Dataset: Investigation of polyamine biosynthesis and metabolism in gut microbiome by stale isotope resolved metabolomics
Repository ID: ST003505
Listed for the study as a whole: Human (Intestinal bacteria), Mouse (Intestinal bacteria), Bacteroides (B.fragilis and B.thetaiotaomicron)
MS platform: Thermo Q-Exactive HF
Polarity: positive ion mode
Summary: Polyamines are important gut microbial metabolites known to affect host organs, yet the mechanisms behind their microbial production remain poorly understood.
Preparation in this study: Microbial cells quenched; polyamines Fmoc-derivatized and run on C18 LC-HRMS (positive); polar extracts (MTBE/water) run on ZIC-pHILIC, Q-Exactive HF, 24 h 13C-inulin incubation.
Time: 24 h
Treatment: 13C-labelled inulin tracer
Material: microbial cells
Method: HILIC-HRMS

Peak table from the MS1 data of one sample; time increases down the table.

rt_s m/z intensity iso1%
703 136.0514 7.0e5 -
703 398.0142 3.7e5 -
703 162.0500 2.8e5 -
703 186.0161 2.8e5 -
703 142.0862 2.3e5 -
703 159.0400 2.1e5 -
704 180.0606 2.5e6 7
704 133.0859 1.4e6 9
704 104.0709 1.0e6 6
704 88.0762 5.1e5 -
704 136.0617 3.4e5 -
705 133.1246 5.8e5 -
705 136.0514 9.2e5 -
705 139.1116 8.1e5 -
707 133.1246 6.0e5 -
709 321.0748 1.3e6 -
709 370.0734 1.3e6 14
709 519.2295 2.8e5 25
710 88.0762 5.2e5 -
710 80.0501 2.7e6 -
710 74.0971 2.7e6 -
710 73.0655 2.2e6 -
710 133.0858 1.4e6 -
710 60.0452 7.5e5 -
713 137.0548 6.5e5 -
713 298.1633 2.9e5 34
713 116.0982 2.1e5 -
714 133.1246 1.8e6 -
714 243.0263 2.1e5 -
714 88.0762 4.5e5 -
714 282.1195 8.7e5 -
714 345.0239 4.7e5 -
714 132.1212 4.1e5 -
714 281.1162 3.7e5 -
714 326.1367 3.4e5 23
714 366.1778 2.8e5 -
714 270.1922 2.7e5 -
714 324.1300 2.7e5 -
714 325.1334 2.3e5 -
715 104.1073 3.4e5 -
718 136.0215 2.1e6 -
718 139.1117 9.2e5 14
718 188.1756 8.6e5 8
718 123.0554 4.7e5 6
718 128.0705 2.7e5 -
718 262.1394 2.6e5 -
718 225.0156 2.2e5 -
719 74.0971 2.7e6 -
719 80.0501 2.6e6 -
719 88.0762 5.2e5 -
721 101.0601 7.0e5 6
722 197.1227 1.1e6 3
725 133.1245 4.8e5 -
726 133.1245 4.1e5 -
726 133.0875 7.7e5 -
727 148.0603 6.0e5 -
728 137.6098 1.2e6 -
728 263.0871 7.0e5 11
728 377.1299 3.5e5 -
728 276.1552 2.5e5 -
732 137.6098 1.4e6 -
733 138.1114 2.0e5 -
733 274.2122 3.2e5 16
736 313.0519 1.5e6 -
736 133.0857 1.5e6 -
736 137.6099 1.2e6 -
736 105.1106 1.0e6 3
736 104.0709 9.5e5 -
736 101.0601 6.7e5 -
736 102.0917 6.3e5 -
736 88.0762 5.1e5 -
738 109.1240 2.9e5 -
738 158.1651 2.3e5 -
739 80.0501 2.4e6 -
740 175.1440 2.6e6 10
740 200.1393 6.8e5 10
740 238.0377 3.2e5 11
740 160.1079 2.8e5 -
742 101.0601 6.2e5 -
744 80.0501 2.6e6 -
744 74.0971 2.4e6 -
744 60.0452 7.3e5 -
744 105.1106 4.8e5 -
744 195.1233 4.0e5 10
744 266.6578 2.3e5 30
744 188.1154 2.3e5 17
750 74.0607 2.5e6 -
754 230.9949 2.8e5 -
754 133.0277 2.0e6 -
754 136.0215 1.3e6 -
754 248.0214 5.4e5 -
756 74.0607 2.7e6 -
756 74.0971 2.0e6 -
756 73.0655 1.8e6 -
760 74.0607 2.5e6 -
760 136.0215 1.9e6 -
760 133.0278 1.4e6 -
760 139.1116 8.0e5 -
760 270.0098 3.6e5 -
763 248.0762 6.4e5 15
